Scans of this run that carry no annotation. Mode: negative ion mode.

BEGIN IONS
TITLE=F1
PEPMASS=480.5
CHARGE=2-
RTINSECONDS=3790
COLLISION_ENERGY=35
281.2 132
330.9 999
347.2 160
350.4 142
392.3 195
412.2 525
434.5 483
435.5 166
436.3 595
441.1 204
443.5 146
444.2 244
462.7 299
472.5 186
END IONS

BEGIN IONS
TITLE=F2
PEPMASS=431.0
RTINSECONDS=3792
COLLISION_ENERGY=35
168.9 711
257.1 274
281.0 999
311.2 241
316.3 283
327.1 354
354.0 269
371.2 272
372.1 242
373.1 372
385.1 442
392.3 369
412.5 866
413.3 751
END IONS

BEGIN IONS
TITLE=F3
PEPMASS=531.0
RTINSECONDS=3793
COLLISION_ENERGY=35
169.0 355
281.1 999
331.0 729
347.2 246
381.0 244
435.4 275
465.2 194
486.6 255
488.6 215
490.3 214
494.2 280
512.6 375
513.4 595
514.9 268
END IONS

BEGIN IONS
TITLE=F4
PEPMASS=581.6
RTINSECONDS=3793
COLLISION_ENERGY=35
269.4 333
317.2 377
331.2 677
381.1 890
453.1 582
501.3 999
506.2 388
535.7 530
537.3 888
537.9 326
545.2 319
547.4 605
562.0 513
563.2 644
END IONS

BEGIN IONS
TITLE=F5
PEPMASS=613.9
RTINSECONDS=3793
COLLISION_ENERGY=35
301.1 380
357.1 456
378.4 338
404.3 868
411.3 469
541.0 398
545.7 588
551.2 343
577.8 407
593.5 339
594.4 415
595.5 999
596.2 470
604.9 392
END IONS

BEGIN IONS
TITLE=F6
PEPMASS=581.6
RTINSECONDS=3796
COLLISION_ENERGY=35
270.1 417
281.2 471
331.0 661
381.1 603
453.2 345
457.1 395
493.5 426
501.4 401
508.0 566
534.1 371
538.1 999
543.2 969
562.8 350
563.5 409
END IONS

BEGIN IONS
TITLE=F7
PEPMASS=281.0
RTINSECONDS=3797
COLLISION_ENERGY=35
97.1 42
213.2 49
235.1 90
237.1 538
253.2 124
260.9 59
263.2 943
265.0 999
END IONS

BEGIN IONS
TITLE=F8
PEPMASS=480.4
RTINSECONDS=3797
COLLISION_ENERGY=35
281.1 341
283.8 219
306.2 212
331.2 399
331.9 170
411.7 166
419.2 176
434.3 543
435.8 187
436.9 390
444.2 999
462.1 440
462.9 154
471.9 332
END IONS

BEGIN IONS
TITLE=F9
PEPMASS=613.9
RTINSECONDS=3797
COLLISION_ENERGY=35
493.2 163
499.2 156
525.2 158
529.4 224
553.3 172
567.7 619
568.8 486
570.0 291
593.4 268
594.0 190
595.3 999
596.4 270
610.0 176
611.2 243
END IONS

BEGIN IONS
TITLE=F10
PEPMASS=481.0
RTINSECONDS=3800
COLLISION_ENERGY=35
219.0 357
235.1 319
245.2 462
253.3 132
281.0 999
331.2 274
336.3 135
367.5 167
391.0 148
435.1 191
437.0 137
445.4 340
448.3 196
462.4 360
END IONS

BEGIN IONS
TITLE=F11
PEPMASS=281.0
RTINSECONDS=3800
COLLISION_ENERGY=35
181.2 59
209.3 73
213.1 40
235.1 50
237.1 897
253.2 47
263.1 994
264.1 76
265.1 999
END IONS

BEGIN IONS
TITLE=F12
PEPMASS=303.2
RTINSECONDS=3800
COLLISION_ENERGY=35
285.2 999
END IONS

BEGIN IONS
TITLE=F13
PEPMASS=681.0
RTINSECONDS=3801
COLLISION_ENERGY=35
269.2 380
330.7 307
381.1 155
422.3 147
467.1 421
518.8 371
566.3 401
595.2 448
612.7 540
622.7 999
635.3 372
636.3 286
660.9 650
663.4 175
END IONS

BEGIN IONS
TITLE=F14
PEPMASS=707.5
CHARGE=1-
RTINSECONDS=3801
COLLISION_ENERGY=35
277.4 796
279.4 999
397.3 309
405.3 411
447.3 284
471.3 225
575.1 219
603.7 258
633.2 206
638.7 248
650.5 204
662.4 209
680.7 183
687.0 289
END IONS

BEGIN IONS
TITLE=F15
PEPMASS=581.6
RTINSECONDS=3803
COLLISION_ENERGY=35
260.8 217
329.3 239
331.0 311
382.1 365
387.1 368
409.1 229
496.8 390
515.2 340
535.0 616
543.3 266
545.9 307
561.0 579
563.4 999
564.3 208
END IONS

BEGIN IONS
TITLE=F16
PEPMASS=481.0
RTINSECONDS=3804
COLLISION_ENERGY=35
168.9 199
331.2 999
332.8 257
347.0 269
363.5 196
392.6 246
393.3 204
431.2 224
434.4 500
435.3 282
436.4 416
437.3 313
445.3 270
462.4 679
END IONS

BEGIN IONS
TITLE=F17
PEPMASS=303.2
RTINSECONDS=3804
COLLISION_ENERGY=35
285.3 999
287.0 54
END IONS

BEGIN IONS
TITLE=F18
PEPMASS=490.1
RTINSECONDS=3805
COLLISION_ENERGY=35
285.0 40
341.9 52
444.1 215
454.3 999
472.6 65
END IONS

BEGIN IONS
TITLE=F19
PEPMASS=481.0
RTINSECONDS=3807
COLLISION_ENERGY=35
218.9 626
245.3 732
281.1 697
330.9 722
332.9 399
390.1 533
418.3 487
435.2 628
437.5 850
444.5 589
462.3 999
463.1 603
470.9 933
473.1 501
END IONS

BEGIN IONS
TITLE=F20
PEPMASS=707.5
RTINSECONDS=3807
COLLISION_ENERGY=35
277.3 999
279.2 889
445.4 232
447.3 213
475.9 386
589.4 284
641.8 399
661.4 572
662.9 515
687.1 233
688.7 257
689.5 398
697.7 434
699.7 212
END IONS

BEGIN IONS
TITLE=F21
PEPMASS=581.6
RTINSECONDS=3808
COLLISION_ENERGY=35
265.3 450
284.1 417
395.4 446
447.6 587
516.8 460
519.5 488
521.2 435
524.9 453
535.3 391
536.7 999
547.3 507
560.8 738
562.1 859
563.6 483
END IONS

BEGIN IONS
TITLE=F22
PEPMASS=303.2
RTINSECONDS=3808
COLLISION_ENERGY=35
285.3 999
END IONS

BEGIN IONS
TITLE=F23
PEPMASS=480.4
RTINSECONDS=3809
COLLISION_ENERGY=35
169.2 218
226.2 179
281.0 999
328.0 362
331.1 725
335.4 270
397.0 263
413.3 216
434.2 498
444.3 605
451.8 234
452.7 296
462.2 509
463.4 168
END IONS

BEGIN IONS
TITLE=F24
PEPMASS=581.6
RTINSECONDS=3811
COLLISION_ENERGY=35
185.1 789
281.1 999
381.2 787
404.2 487
415.7 797
498.1 758
501.3 455
505.4 418
506.5 579
508.4 607
535.4 614
545.0 484
561.2 451
563.3 911
END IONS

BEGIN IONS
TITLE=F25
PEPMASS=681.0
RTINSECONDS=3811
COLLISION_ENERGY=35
381.3 548
395.5 432
513.1 649
535.2 431
589.0 463
598.3 902
612.7 685
634.6 939
641.5 473
645.2 515
648.1 454
661.0 526
662.0 758
663.1 999
END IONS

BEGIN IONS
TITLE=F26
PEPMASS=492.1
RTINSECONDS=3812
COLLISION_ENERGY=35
445.3 890
446.3 355
448.3 41
454.3 344
455.5 41
456.2 999
458.2 57
472.3 74
473.7 105
END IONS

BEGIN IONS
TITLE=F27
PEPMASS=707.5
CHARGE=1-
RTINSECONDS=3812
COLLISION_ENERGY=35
277.1 506
279.4 999
445.5 145
514.9 112
613.3 107
643.0 135
644.5 253
661.1 299
666.6 239
669.1 136
671.6 400
675.6 242
689.8 305
691.1 261
END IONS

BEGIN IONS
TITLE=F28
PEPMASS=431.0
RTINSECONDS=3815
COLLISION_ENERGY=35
125.0 238
168.9 523
187.3 181
248.4 140
261.2 220
280.9 801
343.0 219
357.5 263
371.4 132
385.4 565
386.9 509
410.9 289
412.2 414
413.4 999
END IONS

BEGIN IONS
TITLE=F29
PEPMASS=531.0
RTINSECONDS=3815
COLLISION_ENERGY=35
277.0 305
281.2 780
331.2 705
341.2 417
467.2 486
468.1 375
471.1 635
484.4 732
486.3 384
487.2 736
508.3 577
512.5 999
513.3 507
522.0 486
END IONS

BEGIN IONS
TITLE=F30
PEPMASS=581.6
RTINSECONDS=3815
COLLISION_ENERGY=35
280.8 343
289.3 260
305.2 258
333.5 396
377.1 323
381.1 493
410.0 252
512.8 294
534.6 988
535.2 503
537.1 999
545.2 261
562.9 952
581.2 257
END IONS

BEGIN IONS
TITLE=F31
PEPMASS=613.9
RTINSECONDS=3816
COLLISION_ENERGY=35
281.1 150
290.0 182
485.6 210
498.2 240
527.3 237
533.8 157
549.4 168
551.2 189
553.2 281
570.1 406
592.5 360
593.3 278
594.2 344
595.4 999
END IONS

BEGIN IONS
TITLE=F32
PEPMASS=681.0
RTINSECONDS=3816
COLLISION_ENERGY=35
330.7 259
381.0 999
427.3 230
445.3 212
468.2 212
472.7 253
508.5 262
604.5 488
618.3 344
634.7 629
635.4 231
637.3 298
661.1 466
680.6 253
END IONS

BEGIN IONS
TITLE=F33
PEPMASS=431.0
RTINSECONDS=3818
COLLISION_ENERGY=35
169.0 499
187.0 360
253.3 238
261.2 487
281.0 999
315.3 167
383.9 345
385.3 516
386.6 301
387.3 397
397.2 178
412.2 166
413.3 502
414.4 189
END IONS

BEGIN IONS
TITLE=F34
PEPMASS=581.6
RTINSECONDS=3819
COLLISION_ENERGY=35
381.2 699
439.1 233
451.6 240
469.1 252
486.3 227
497.3 395
519.6 278
523.1 293
535.2 359
537.4 451
543.3 214
545.5 304
563.1 999
581.3 390
END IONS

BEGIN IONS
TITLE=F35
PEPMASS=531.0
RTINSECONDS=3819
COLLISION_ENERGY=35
202.3 312
331.1 379
381.1 829
434.5 264
435.1 385
447.3 280
461.9 453
469.3 401
484.9 536
487.2 286
494.2 634
495.3 329
512.9 999
521.7 245
END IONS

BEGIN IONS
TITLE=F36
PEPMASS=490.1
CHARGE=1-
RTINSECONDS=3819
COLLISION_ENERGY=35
404.2 47
443.3 146
444.2 44
445.5 62
452.2 49
454.2 999
462.0 43
469.3 50
470.8 134
472.2 136
END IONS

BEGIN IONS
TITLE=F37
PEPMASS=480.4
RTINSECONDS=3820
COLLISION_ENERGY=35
284.4 209
392.4 203
396.2 208
411.0 524
412.1 190
434.3 377
435.2 298
437.1 432
441.4 269
443.9 261
445.1 279
452.0 239
462.2 999
463.1 240
END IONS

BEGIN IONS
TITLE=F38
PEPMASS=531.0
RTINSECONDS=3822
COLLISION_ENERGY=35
281.0 360
299.1 278
304.1 366
331.0 843
403.1 351
451.3 370
463.2 439
468.2 374
472.1 277
484.3 488
485.3 953
511.1 463
512.4 999
513.3 527
END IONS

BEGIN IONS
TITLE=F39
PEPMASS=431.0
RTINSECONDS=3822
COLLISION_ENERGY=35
169.0 609
261.2 311
272.1 390
281.1 398
352.2 454
385.0 962
386.3 443
387.2 357
388.2 390
394.1 471
402.9 286
412.5 326
413.3 999
421.7 446
END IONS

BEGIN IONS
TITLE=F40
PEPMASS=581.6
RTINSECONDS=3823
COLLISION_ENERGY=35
223.0 268
281.1 439
291.5 223
319.1 583
324.2 304
369.0 215
381.1 288
502.1 438
523.3 735
526.9 390
535.3 999
537.4 241
545.1 463
563.5 471
END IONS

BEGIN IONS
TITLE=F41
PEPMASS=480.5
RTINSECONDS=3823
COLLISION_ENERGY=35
168.9 420
281.0 436
331.1 999
393.4 290
396.2 269
416.9 393
421.0 448
434.3 643
436.1 263
443.9 831
445.1 423
460.5 731
461.7 946
471.5 566
END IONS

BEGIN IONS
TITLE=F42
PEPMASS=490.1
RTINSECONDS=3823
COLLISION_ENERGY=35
443.6 151
444.3 85
446.0 43
454.1 999
461.9 53
470.2 60
END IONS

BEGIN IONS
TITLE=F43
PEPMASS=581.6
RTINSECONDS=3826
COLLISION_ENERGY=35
281.1 999
333.3 541
379.2 292
380.9 194
402.8 225
481.0 365
486.2 238
519.2 212
535.3 276
545.3 440
552.8 243
562.1 282
563.9 546
564.6 370
END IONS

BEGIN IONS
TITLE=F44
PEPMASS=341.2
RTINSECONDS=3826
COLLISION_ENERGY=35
113.0 172
183.9 102
199.2 104
235.3 279
255.2 115
279.2 172
283.3 91
295.1 109
297.2 655
312.8 87
323.2 999
324.4 90
325.3 341
341.2 121
END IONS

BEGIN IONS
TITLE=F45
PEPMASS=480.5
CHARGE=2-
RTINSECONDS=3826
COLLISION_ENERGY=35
218.9 415
245.2 295
281.0 999
331.0 654
367.4 366
396.7 507
418.0 288
436.1 460
437.4 357
444.0 383
453.3 544
460.1 440
462.3 840
464.4 370
END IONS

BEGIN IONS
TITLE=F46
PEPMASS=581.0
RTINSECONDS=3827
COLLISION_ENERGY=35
233.1 305
281.2 935
433.2 321
493.2 276
501.5 383
519.5 408
534.4 881
536.4 733
537.2 390
542.1 499
552.3 325
561.0 999
562.3 520
563.4 499
END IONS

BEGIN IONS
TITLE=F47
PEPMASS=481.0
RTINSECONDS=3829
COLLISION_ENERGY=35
281.1 579
331.0 879
387.0 195
393.4 182
417.2 179
423.2 279
435.2 376
436.4 421
437.1 184
444.8 533
453.2 256
461.4 216
462.3 457
463.3 999
END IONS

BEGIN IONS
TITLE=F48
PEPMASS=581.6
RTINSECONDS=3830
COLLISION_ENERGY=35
169.0 186
231.2 244
281.1 464
432.3 191
472.3 509
481.9 201
512.9 325
521.0 359
530.1 301
535.2 410
537.3 678
543.3 199
562.4 473
563.7 999
END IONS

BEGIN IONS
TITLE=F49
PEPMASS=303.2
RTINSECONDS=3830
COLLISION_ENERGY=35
285.2 999
END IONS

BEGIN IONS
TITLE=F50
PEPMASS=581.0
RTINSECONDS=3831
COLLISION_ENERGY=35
299.5 423
345.3 269
381.0 796
383.2 316
415.2 270
423.2 620
449.0 284
506.5 321
535.2 277
536.3 999
544.3 466
560.8 495
562.3 940
563.2 432
END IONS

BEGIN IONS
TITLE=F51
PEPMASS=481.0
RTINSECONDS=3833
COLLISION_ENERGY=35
169.0 309
219.2 312
281.1 741
414.9 367
417.1 251
422.2 282
434.6 340
435.3 292
436.6 999
437.3 253
444.2 398
462.6 397
463.3 575
474.2 386
END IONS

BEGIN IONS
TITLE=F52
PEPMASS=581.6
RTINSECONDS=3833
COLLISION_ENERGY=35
281.1 592
311.2 384
345.1 689
395.3 323
405.3 401
438.4 420
491.2 350
502.4 458
517.1 481
535.4 999
536.5 371
537.5 732
549.0 603
563.4 941
END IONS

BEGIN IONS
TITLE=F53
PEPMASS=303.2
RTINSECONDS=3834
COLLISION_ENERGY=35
285.3 999
END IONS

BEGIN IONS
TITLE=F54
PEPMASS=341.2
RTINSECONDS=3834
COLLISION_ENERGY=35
113.0 608
151.1 128
156.7 145
198.0 130
200.2 90
227.1 170
235.2 488
279.3 484
295.2 171
297.2 999
322.8 702
323.5 739
324.6 140
325.3 385
END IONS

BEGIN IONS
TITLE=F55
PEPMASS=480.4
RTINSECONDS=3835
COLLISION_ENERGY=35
169.0 230
281.1 485
298.7 220
324.1 286
331.3 278
393.4 485
395.9 241
397.2 350
434.2 999
436.0 254
443.1 291
444.3 610
460.4 323
462.2 591
END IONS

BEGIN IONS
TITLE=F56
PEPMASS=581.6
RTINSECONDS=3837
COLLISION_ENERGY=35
233.4 271
381.2 444
406.7 517
429.4 766
469.1 449
481.2 405
519.6 283
522.3 387
523.5 277
525.2 284
535.1 984
537.5 368
538.4 999
545.0 479
END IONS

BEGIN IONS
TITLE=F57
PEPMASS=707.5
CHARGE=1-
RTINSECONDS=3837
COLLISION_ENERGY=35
277.2 436
279.3 999
424.3 109
445.2 129
447.5 147
505.2 137
613.0 153
623.6 210
635.2 134
643.4 257
661.1 195
688.8 195
689.7 117
698.2 154
END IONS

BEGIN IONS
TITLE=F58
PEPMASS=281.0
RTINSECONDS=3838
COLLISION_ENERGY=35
183.0 58
223.2 82
235.1 43
237.0 547
253.2 64
263.1 339
265.2 999
END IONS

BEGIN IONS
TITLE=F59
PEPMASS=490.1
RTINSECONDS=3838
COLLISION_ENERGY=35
399.3 49
428.9 128
443.6 160
444.3 117
445.4 66
446.5 145
454.2 999
469.2 44
471.0 68
472.3 68
END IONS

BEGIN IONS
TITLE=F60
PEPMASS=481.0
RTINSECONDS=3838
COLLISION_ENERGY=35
206.0 451
245.1 288
281.2 821
307.1 280
331.0 884
341.1 395
353.3 270
392.0 273
435.4 498
438.5 385
444.2 999
452.8 428
462.5 962
463.4 775
END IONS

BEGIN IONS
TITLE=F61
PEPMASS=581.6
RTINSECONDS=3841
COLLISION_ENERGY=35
219.0 299
330.9 351
377.6 302
445.0 446
494.1 225
518.6 275
521.5 589
535.1 392
536.0 485
545.3 999
557.4 231
560.8 519
562.0 653
563.1 414
END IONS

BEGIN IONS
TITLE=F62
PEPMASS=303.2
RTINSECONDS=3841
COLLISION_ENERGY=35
285.2 999
END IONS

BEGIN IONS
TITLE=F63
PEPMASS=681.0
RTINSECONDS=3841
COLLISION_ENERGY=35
214.3 236
281.0 244
325.4 336
381.0 321
431.2 186
574.7 233
598.0 337
613.2 368
621.1 382
626.3 312
634.3 999
659.4 213
663.0 652
681.3 272
END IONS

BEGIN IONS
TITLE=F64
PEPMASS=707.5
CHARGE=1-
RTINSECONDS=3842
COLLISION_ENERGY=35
277.4 999
279.2 601
497.3 95
505.4 74
599.4 276
627.3 129
645.1 160
651.8 93
661.3 581
662.8 111
667.6 194
684.4 104
686.9 250
689.1 291
END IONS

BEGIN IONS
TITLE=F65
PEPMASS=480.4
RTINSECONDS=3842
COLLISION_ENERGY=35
168.9 228
269.0 422
281.2 999
331.2 246
331.9 239
350.1 444
401.4 220
411.9 331
433.5 354
434.2 871
436.2 493
439.4 321
444.2 758
462.5 965
END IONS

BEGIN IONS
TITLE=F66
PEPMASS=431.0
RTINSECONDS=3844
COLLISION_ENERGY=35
169.0 692
241.3 141
248.2 195
281.1 999
303.2 181
331.1 197
342.8 200
345.6 170
367.4 190
384.9 135
386.4 731
387.5 132
394.4 135
413.2 581
END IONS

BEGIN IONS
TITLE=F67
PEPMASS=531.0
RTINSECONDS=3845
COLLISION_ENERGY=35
243.6 449
281.0 999
293.9 711
301.3 311
331.0 845
375.4 305
380.9 393
434.2 527
451.4 454
458.3 339
468.5 615
471.5 330
484.0 497
485.3 838
END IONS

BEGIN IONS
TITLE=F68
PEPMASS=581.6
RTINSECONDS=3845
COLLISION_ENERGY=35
280.8 599
381.2 371
431.2 294
456.9 318
491.6 404
492.5 284
513.1 251
516.4 339
532.6 393
535.2 659
541.2 294
561.2 254
563.2 999
564.2 286
END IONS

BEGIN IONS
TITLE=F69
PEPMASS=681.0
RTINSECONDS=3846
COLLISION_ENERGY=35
293.3 282
381.1 399
397.0 384
430.8 327
480.7 260
538.9 273
591.2 373
618.6 457
634.9 747
636.6 732
659.0 306
661.0 473
662.3 645
663.2 999
END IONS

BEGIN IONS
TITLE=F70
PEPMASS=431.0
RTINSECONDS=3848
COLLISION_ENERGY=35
169.0 684
218.9 262
233.4 328
274.2 345
281.1 727
330.2 295
369.6 362
384.3 534
385.2 717
386.8 605
394.1 208
401.4 274
413.0 999
413.6 387
END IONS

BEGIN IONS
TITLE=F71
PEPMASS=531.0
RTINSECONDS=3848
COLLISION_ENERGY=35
269.0 281
281.0 535
301.5 199
381.2 237
417.3 176
434.3 218
454.8 308
463.1 195
484.3 253
485.1 999
486.7 367
511.1 468
512.6 230
522.0 258
END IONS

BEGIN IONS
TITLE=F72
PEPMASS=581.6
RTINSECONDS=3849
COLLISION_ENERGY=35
281.1 331
319.2 302
381.3 630
410.0 329
451.4 473
457.0 495
494.8 473
498.0 335
534.9 310
543.0 491
546.9 318
549.3 756
561.3 356
563.5 999
END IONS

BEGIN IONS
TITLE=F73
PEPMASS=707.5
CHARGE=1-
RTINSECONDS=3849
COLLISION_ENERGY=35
277.3 299
279.3 999
445.1 323
447.2 510
454.0 138
535.4 182
554.8 138
575.1 147
609.6 139
611.9 120
643.2 158
661.6 222
687.2 196
689.5 266
END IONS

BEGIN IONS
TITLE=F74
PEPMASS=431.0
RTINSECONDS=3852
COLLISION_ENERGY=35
169.1 462
187.2 164
229.3 206
231.0 285
237.2 134
281.1 406
327.3 180
356.8 159
358.1 335
367.5 150
385.3 576
387.2 833
412.4 999
413.3 568
END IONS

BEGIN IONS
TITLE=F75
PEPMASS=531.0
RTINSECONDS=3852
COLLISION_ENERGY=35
183.1 274
281.2 810
330.9 396
344.8 339
361.1 354
381.2 999
444.8 286
459.3 250
470.4 259
485.4 454
494.0 250
495.6 328
503.3 564
512.4 548
END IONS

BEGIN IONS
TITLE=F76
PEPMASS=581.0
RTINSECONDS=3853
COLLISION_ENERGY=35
204.0 448
281.1 480
381.1 508
414.9 597
447.2 648
471.2 398
478.4 382
484.3 742
534.8 545
537.4 446
540.9 698
561.2 454
562.2 434
563.7 999
END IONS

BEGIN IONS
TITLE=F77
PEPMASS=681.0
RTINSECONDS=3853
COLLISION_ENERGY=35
281.1 190
381.0 371
480.8 238
497.5 188
507.5 265
510.1 229
535.2 182
604.8 320
617.0 182
621.6 493
634.0 274
641.6 383
644.6 540
662.5 999
END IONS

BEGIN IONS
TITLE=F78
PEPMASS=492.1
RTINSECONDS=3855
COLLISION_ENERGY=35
293.1 111
343.0 74
392.2 52
398.8 93
423.9 41
429.3 67
445.4 985
446.2 631
446.8 121
454.0 467
455.7 340
456.3 999
469.7 45
474.5 51
END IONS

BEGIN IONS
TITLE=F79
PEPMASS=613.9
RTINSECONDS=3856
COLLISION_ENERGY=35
390.2 417
478.8 404
522.5 385
528.3 408
544.9 461
551.2 372
552.4 619
555.3 503
570.2 382
577.6 999
578.3 416
593.2 378
595.7 541
596.5 412
END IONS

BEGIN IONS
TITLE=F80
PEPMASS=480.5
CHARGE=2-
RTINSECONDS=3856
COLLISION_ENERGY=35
169.0 987
255.5 255
281.1 999
331.0 447
412.7 159
417.0 190
434.2 456
435.5 348
436.7 423
441.6 258
445.2 225
461.0 234
462.4 394
470.9 411
END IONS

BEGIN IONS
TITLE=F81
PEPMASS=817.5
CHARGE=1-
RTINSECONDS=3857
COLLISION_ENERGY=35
395.1 98
537.3 999
538.2 107
561.4 395
649.0 67
701.5 78
716.8 253
725.8 102
730.7 61
770.7 118
771.6 340
797.6 106
800.0 110
817.5 89
END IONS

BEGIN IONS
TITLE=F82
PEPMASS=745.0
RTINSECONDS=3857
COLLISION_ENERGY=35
255.6 61
277.3 49
278.3 50
280.2 96
368.0 59
406.2 47
507.3 341
508.5 390
639.1 75
680.9 999
END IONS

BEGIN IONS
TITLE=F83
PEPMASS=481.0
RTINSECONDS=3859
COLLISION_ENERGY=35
281.0 643
293.0 243
301.6 362
331.1 999
352.1 334
364.3 365
380.3 289
412.6 274
434.1 645
435.2 554
445.3 310
461.2 322
462.3 256
463.1 535
END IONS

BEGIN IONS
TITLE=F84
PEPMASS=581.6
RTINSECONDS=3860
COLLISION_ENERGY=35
381.1 421
479.9 585
483.4 507
485.0 899
513.4 356
515.4 359
517.1 339
521.5 294
523.2 495
535.1 556
535.7 426
543.7 311
545.5 292
563.5 999
END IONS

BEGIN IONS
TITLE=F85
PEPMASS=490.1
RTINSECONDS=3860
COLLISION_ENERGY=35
347.6 40
444.1 104
454.2 999
471.5 50
472.4 44
END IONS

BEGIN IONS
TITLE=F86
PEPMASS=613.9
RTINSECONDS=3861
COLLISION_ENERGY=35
241.2 483
268.9 327
390.1 438
392.6 530
403.3 265
448.9 281
469.3 315
551.5 468
555.3 281
568.0 719
577.2 999
592.9 745
594.2 777
595.9 763
END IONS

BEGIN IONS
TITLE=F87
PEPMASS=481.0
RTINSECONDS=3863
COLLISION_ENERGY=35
191.1 374
219.0 283
230.9 225
245.2 705
281.2 921
331.1 809
384.7 527
413.2 343
435.1 532
437.2 541
453.7 255
459.6 457
462.9 999
472.0 413
END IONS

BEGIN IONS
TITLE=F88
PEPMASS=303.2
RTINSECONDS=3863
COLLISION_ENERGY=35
241.1 50
259.1 66
285.3 999
END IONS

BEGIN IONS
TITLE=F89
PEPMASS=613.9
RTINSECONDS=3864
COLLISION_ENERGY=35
261.3 207
284.2 230
297.4 302
365.4 251
423.4 439
480.8 226
495.6 229
528.0 548
553.5 644
569.2 680
575.5 685
582.3 440
595.6 864
596.4 999
END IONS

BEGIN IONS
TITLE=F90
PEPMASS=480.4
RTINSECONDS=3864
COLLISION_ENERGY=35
169.1 320
218.9 242
253.2 104
281.1 999
318.2 107
330.9 964
337.3 219
366.9 211
411.8 238
412.8 175
423.3 197
434.2 383
436.6 310
444.2 572
END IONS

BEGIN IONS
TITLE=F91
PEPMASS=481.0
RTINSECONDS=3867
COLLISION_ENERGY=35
168.8 169
245.0 278
281.0 999
331.1 417
408.3 160
421.6 211
435.2 228
436.2 112
437.3 161
442.4 156
445.1 133
461.0 118
462.5 123
481.0 110
END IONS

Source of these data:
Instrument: LTQ-FT (Thermo Fisher Scientific)
Run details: a blank or control run
Dataset: LC-MS analysis of parsley
